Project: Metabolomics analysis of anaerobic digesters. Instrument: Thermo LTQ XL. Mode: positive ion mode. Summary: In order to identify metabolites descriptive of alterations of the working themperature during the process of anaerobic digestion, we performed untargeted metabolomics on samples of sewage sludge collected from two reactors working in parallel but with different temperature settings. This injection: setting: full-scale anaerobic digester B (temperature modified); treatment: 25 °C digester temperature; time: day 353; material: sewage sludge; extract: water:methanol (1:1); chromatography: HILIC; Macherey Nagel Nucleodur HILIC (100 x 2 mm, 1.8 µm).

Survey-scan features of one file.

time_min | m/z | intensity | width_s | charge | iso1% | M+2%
16.34 | 572.942 | 7.1e3 | 7 | - | - | -
16.34 | 464.305 | 7.0e3 | 7 | - | - | -
16.35 | 96.921 | 1.2e4 | 5 | - | - | -
16.35 | 181.979 | 1.2e4 | 11 | - | - | -
16.35 | 194.658 | 8.2e3 | 15 | - | - | -
16.37 | 158.012 | 2.1e5 | 47 | - | - | -
16.37 | 98.975 | 1.7e4 | 10 | - | - | -
16.37 | 100.112 | 6.9e3 | 16 | - | - | -
16.38 | 200.019 | 3.2e4 | 9 | - | - | -
16.38 | 286.119 | 2.5e4 | 8 | - | - | -
16.38 | 420.280 | 7.3e3 | 10 | - | - | -
16.40 | 288.117 | 1.3e4 | 19 | - | - | -
16.41 | 118.086 | 2.4e4 | 18 | - | - | -
16.41 | 326.067 | 1.6e4 | 45 | - | - | -
16.41 | 124.095 | 1.3e4 | 5 | - | - | -
16.41 | 411.321 | 1.0e4 | 12 | - | - | -
16.41 | 168.122 | 1.0e4 | 23 | - | - | -
16.41 | 273.167 | 7.9e3 | 8 | - | - | -
16.44 | 114.091 | 1.6e4 | 20 | - | - | -
16.44 | 200.042 | 1.4e4 | 44 | - | - | -
16.46 | 98.975 | 3.0e4 | 8 | - | - | -
16.47 | 166.113 | 1.3e4 | 28 | - | - | -
16.47 | 256.946 | 1.2e4 | 54 | - | - | -
16.47 | 143.994 | 9.7e3 | 20 | - | - | -
16.47 | 358.367 | 8.4e3 | 5 | - | - | -
16.49 | 524.305 | 1.2e4 | 28 | - | - | -
16.49 | 183.061 | 9.2e3 | 7 | - | - | -
16.49 | 83.060 | 9.1e3 | 24 | - | - | -
16.49 | 98.965 | 8.5e3 | 12 | - | - | -
16.49 | 503.376 | 7.6e3 | 9 | - | - | -
16.49 | 90.525 | 7.6e3 | 9 | - | - | -
16.50 | 176.139 | 2.9e4 | 18 | - | - | -
16.50 | 200.019 | 2.8e4 | 13 | - | - | -
16.50 | 165.965 | 2.6e4 | 20 | - | - | -
16.50 | 286.108 | 1.5e4 | 17 | - | - | -
16.50 | 177.006 | 9.9e3 | 24 | - | - | -
16.50 | 302.305 | 9.9e3 | 17 | - | - | -
16.50 | 131.162 | 9.9e3 | 39 | - | - | -
16.50 | 261.047 | 7.4e3 | 12 | - | - | -
16.51 | 146.093 | 2.1e4 | 29 | - | - | -
16.51 | 277.477 | 1.7e4 | 24 | - | - | -
16.51 | 232.929 | 1.4e4 | 8 | - | - | -
16.51 | 208.990 | 1.3e4 | 29 | - | - | -
16.51 | 223.005 | 1.3e4 | 38 | - | - | -
16.51 | 436.253 | 9.0e3 | 13 | - | - | -
16.51 | 195.122 | 8.4e3 | 11 | - | - | -
16.53 | 77.071 | 2.2e4 | 31 | - | - | -
16.53 | 112.896 | 1.9e4 | 11 | - | - | -
16.53 | 277.104 | 8.1e3 | 16 | - | - | -
16.54 | 165.109 | 1.9e5 | 21 | - | - | -
16.54 | 158.984 | 1.5e4 | 26 | - | - | -
16.54 | 200.014 | 1.1e4 | 17 | - | - | -
16.54 | 286.106 | 1.1e4 | 16 | - | - | -
16.54 | 200.031 | 1.0e4 | 14 | - | - | -
16.56 | 117.113 | 2.1e4 | 25 | - | - | -
16.57 | 330.897 | 9.8e3 | 14 | - | - | -
16.57 | 273.166 | 9.8e3 | 6 | - | - | -
16.59 | 120.966 | 5.3e4 | 78 | - | - | -
16.59 | 178.125 | 2.5e4 | 47 | - | - | -
16.59 | 151.096 | 1.5e4 | 12 | - | - | -
16.59 | 139.992 | 1.1e4 | 31 | - | - | -
16.59 | 282.013 | 7.5e3 | 6 | - | - | -
16.59 | 180.994 | 7.5e3 | 9 | - | - | -
16.59 | 262.981 | 7.5e3 | 13 | - | - | -
16.60 | 114.893 | 1.4e4 | 9 | - | - | -
16.60 | 257.968 | 1.0e4 | 23 | - | - | -
16.62 | 104.106 | 1.6e4 | 14 | - | - | -
16.62 | 158.987 | 1.3e4 | 7 | - | - | -
16.63 | 364.091 | 1.9e4 | 67 | - | - | -
16.63 | 202.019 | 1.3e4 | 21 | - | - | -
16.63 | 611.354 | 1.2e4 | 39 | - | - | -
16.63 | 155.154 | 1.1e4 | 48 | - | - | -
16.65 | 268.103 | 1.2e4 | 26 | - | - | -
16.65 | 146.094 | 1.2e4 | 4 | - | - | -
16.66 | 286.120 | 9.9e3 | 6 | - | - | -
16.68 | 204.994 | 3.4e4 | 78 | - | - | -
16.68 | 411.321 | 8.6e3 | 23 | - | - | -
16.69 | 198.950 | 1.6e4 | 29 | - | - | -
16.69 | 150.094 | 1.2e4 | 54 | - | - | -
16.69 | 274.273 | 1.1e4 | 45 | - | - | -
16.69 | 82.026 | 7.6e3 | 13 | - | - | -
16.71 | 200.019 | 2.2e4 | 8 | - | - | -
16.71 | 164.103 | 2.0e4 | 8 | - | - | -
16.71 | 139.993 | 9.1e3 | 11 | - | - | -
16.71 | 247.209 | 7.5e3 | 7 | - | - | -
16.72 | 158.996 | 2.7e5 | 8 | - | - | -
16.72 | 146.980 | 2.2e4 | 9 | - | - | -
16.72 | 546.399 | 1.9e4 | 18 | - | - | -
16.72 | 194.657 | 9.4e3 | 25 | - | - | -
16.74 | 567.328 | 2.2e4 | 40 | - | - | -
16.74 | 114.091 | 1.9e4 | 38 | - | - | -
16.74 | 199.001 | 1.7e4 | 19 | - | - | -
16.74 | 163.132 | 1.1e4 | 16 | - | - | -
16.75 | 219.017 | 3.8e5 | 5 | - | - | -
16.75 | 167.963 | 1.9e4 | 34 | - | - | -
16.75 | 81.520 | 8.2e3 | 14 | - | - | -
16.75 | 306.263 | 7.5e3 | 5 | - | - | -
16.77 | 268.097 | 2.4e4 | 21 | - | - | -
16.77 | 98.975 | 2.3e4 | 15 | - | - | -
16.77 | 507.328 | 1.5e4 | 33 | - | - | -
